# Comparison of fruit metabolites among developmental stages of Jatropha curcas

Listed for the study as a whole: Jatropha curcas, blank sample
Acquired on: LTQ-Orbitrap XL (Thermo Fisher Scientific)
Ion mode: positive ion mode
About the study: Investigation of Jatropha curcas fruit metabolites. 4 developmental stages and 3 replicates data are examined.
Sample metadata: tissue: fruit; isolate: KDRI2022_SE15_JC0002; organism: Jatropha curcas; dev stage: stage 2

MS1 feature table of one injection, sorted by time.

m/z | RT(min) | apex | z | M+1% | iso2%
132.004 | 0.32 | 6.0e5 | - | - | -
132.004 | 0.42 | 4.8e5 | - | - | -
132.003 | 0.64 | 5.1e5 | - | - | -
235.175 | 0.77 | 8.4e4 | - | - | -
173.030 | 0.90 | 2.5e5 | - | - | -
171.149 | 0.93 | 4.6e5 | - | - | -
132.003 | 0.96 | 4.3e5 | - | - | -
102.013 | 1.06 | 3.4e5 | - | - | -
412.202 | 1.26 | 6.5e4 | - | - | -
171.149 | 1.29 | 4.7e5 | - | - | -
121.122 | 1.35 | 4.2e5 | - | - | -
143.039 | 1.55 | 6.7e5 | - | - | -
171.149 | 1.55 | 5.6e5 | - | - | -
235.185 | 1.68 | 8.3e4 | - | - | -
235.175 | 1.68 | 7.3e4 | - | - | -
121.122 | 1.91 | 5.7e5 | - | - | -
171.149 | 1.91 | 4.8e5 | - | - | -
132.003 | 1.94 | 3.1e5 | 1 | 5 | -
121.122 | 2.01 | 6.9e5 | - | - | -
116.976 | 2.01 | 6.8e4 | - | - | -
116.976 | 2.34 | 6.6e4 | - | - | -
178.037 | 2.34 | 6.3e4 | - | - | -
130.008 | 2.54 | 5.6e5 | - | - | -
103.112 | 2.64 | 4.5e5 | - | - | -
178.037 | 2.70 | 6.9e4 | - | - | -
235.175 | 2.70 | 6.4e4 | - | - | -
130.008 | 2.77 | 5.0e5 | - | - | -
103.112 | 2.77 | 4.5e5 | - | - | -
134.987 | 3.00 | 3.5e5 | - | - | -
132.003 | 3.00 | 2.2e5 | - | - | -
171.149 | 3.03 | 5.5e5 | - | - | -
436.342 | 3.03 | 1.1e5 | - | - | -
314.268 | 3.03 | 6.8e4 | - | - | -
412.202 | 3.26 | 6.4e4 | - | - | -
172.055 | 3.36 | 6.3e4 | - | - | -
241.216 | 3.40 | 8.3e4 | - | - | -
171.149 | 3.53 | 4.7e5 | - | - | -
103.112 | 3.59 | 5.8e5 | - | - | -
1146.753 | 4.01 | 1.1e5 | - | - | -
235.176 | 4.01 | 6.7e4 | - | - | -
300.289 | 4.08 | 1.3e5 | 1 | 19 | -
227.164 | 4.08 | 6.3e4 | - | - | -
235.184 | 4.11 | 1.2e5 | - | - | -
131.052 | 4.11 | 8.9e4 | - | - | -
269.247 | 4.14 | 9.7e4 | 1 | 20 | -
134.987 | 4.18 | 3.5e5 | - | - | -
328.321 | 4.18 | 1.5e5 | - | - | -
284.266 | 4.18 | 1.1e5 | - | - | -
130.008 | 4.33 | 3.6e5 | - | - | -
103.095 | 4.33 | 1.9e5 | - | - | -
176.032 | 4.33 | 1.8e5 | - | - | -
223.057 | 4.33 | 1.1e5 | - | - | -
195.063 | 4.33 | 9.1e4 | - | - | -
236.089 | 4.33 | 6.4e4 | - | - | -
204.026 | 4.37 | 2.4e5 | - | - | -
103.112 | 4.43 | 6.6e5 | 1 | 8 | -
551.852 | 4.43 | 9.8e4 | - | - | -
119.107 | 4.46 | 6.6e4 | - | - | -
171.149 | 4.52 | 5.3e5 | - | - | -
255.231 | 4.52 | 2.4e5 | - | - | -
103.112 | 4.59 | 6.8e5 | - | - | -
1147.756 | 4.59 | 8.2e4 | - | - | -
411.454 | 4.65 | 3.7e5 | - | - | -
411.203 | 4.65 | 3.3e5 | - | - | -
156.014 | 4.65 | 3.2e5 | - | - | -
146.165 | 4.65 | 8.3e4 | - | - | -
562.336 | 4.68 | 4.0e5 | 2 | 75 | -
161.030 | 4.68 | 9.3e4 | - | - | -
586.263 | 4.68 | 7.8e4 | - | - | -
110.006 | 4.75 | 4.2e5 | - | - | -
281.978 | 4.75 | 9.5e4 | - | - | -
338.470 | 4.78 | 1.9e5 | - | - | -
401.281 | 4.78 | 6.8e4 | - | - | -
432.936 | 4.80 | 1.1e5 | 2 | 39 | -
524.904 | 4.80 | 9.8e4 | - | - | -
612.887 | 4.80 | 8.2e4 | - | - | -
266.982 | 4.80 | 7.5e4 | - | - | -
126.040 | 4.80 | 6.6e4 | - | - | -
151.039 | 4.83 | 6.1e5 | - | - | -
188.083 | 4.83 | 1.1e5 | - | - | -
151.046 | 4.83 | 7.8e4 | - | - | -
382.462 | 4.83 | 7.3e4 | - | - | -
244.003 | 4.83 | 6.4e4 | - | - | -
151.029 | 4.85 | 2.4e5 | - | - | -
497.910 | 4.85 | 2.1e5 | - | - | -
412.921 | 4.85 | 2.0e5 | 1 | 44 | -
286.051 | 4.85 | 1.7e5 | - | - | -
475.429 | 4.85 | 1.4e5 | - | - | -
584.393 | 4.85 | 1.2e5 | 2 | 100 | -
140.028 | 4.85 | 1.2e5 | - | - | -
397.958 | 4.85 | 1.1e5 | - | - | -
253.983 | 4.85 | 9.8e4 | - | - | -
269.018 | 4.85 | 9.1e4 | - | - | -
526.901 | 4.85 | 9.0e4 | - | - | -
198.042 | 4.85 | 8.9e4 | - | - | -
451.950 | 4.85 | 7.1e4 | - | - | -
538.937 | 4.85 | 7.1e4 | - | - | -
311.973 | 4.88 | 3.8e5 | 1 | 22 | -
151.040 | 4.88 | 2.6e5 | - | - | -
194.147 | 4.88 | 1.9e5 | - | - | -
